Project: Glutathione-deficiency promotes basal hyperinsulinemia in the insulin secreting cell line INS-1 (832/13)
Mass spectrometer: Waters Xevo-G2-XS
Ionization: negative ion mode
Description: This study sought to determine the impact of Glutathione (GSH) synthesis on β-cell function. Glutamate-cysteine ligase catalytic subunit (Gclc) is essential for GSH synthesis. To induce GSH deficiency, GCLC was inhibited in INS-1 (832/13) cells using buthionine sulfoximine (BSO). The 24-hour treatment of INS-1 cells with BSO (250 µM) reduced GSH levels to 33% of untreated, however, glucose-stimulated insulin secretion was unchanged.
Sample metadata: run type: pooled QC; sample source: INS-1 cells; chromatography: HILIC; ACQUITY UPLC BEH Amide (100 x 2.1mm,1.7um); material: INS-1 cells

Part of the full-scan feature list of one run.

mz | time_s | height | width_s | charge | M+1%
888.674 | 53 | 8.8e3 | 2 | - | -
964.705 | 53 | 8.5e3 | 3 | 1 | 57
914.683 | 53 | 6.0e3 | 3 | - | -
871.606 | 53 | 1.1e4 | 2 | - | -
323.221 | 53 | 7.0e3 | 7 | - | -
966.717 | 53 | 5.2e3 | 3 | 1 | 62
797.534 | 54 | 6.2e4 | 6 | - | -
229.038 | 54 | 1.4e4 | 7 | - | -
848.556 | 54 | 1.4e4 | 5 | - | -
757.560 | 54 | 7.3e3 | 2 | - | -
783.522 | 54 | 7.6e3 | 9 | - | -
269.249 | 54 | 5.8e3 | 3 | - | -
675.536 | 54 | 5.3e3 | 3 | - | -
427.321 | 55 | 5.5e3 | 15 | - | -
148.039 | 55 | 2.5e4 | 37 | - | -
317.091 | 55 | 5.4e3 | 7 | - | -
769.519 | 55 | 5.0e4 | 2 | - | -
116.927 | 55 | 2.4e4 | 48 | - | -
273.063 | 55 | 7.7e3 | 2 | - | -
696.480 | 55 | 5.7e3 | 4 | - | -
771.527 | 56 | 9.5e4 | 4 | - | -
295.263 | 56 | 1.7e4 | 14 | 1 | 21
711.486 | 56 | 5.3e3 | 34 | - | -
871.590 | 56 | 1.2e4 | 5 | - | -
249.116 | 56 | 5.9e3 | 3 | - | -
759.519 | 56 | 1.3e4 | 12 | - | -
860.637 | 57 | 6.2e3 | 6 | 1 | 51
900.672 | 57 | 8.3e4 | 3 | 1 | 49
974.689 | 57 | 3.2e4 | 4 | 1 | 59
143.383 | 57 | 3.0e4 | 2 | - | -
872.639 | 57 | 2.6e4 | 4 | 1 | 43
211.095 | 57 | 2.4e4 | 5 | - | -
185.012 | 57 | 2.0e4 | 13 | - | -
204.123 | 57 | 1.4e4 | 8 | - | -
787.523 | 57 | 1.2e4 | 3 | - | -
980.723 | 57 | 6.4e3 | 4 | 1 | 45
421.329 | 57 | 6.3e3 | 5 | 1 | 34
888.671 | 57 | 6.2e3 | 3 | 1 | 54
269.246 | 57 | 6.1e3 | 8 | - | -
936.670 | 57 | 5.4e3 | 12 | 1 | 57
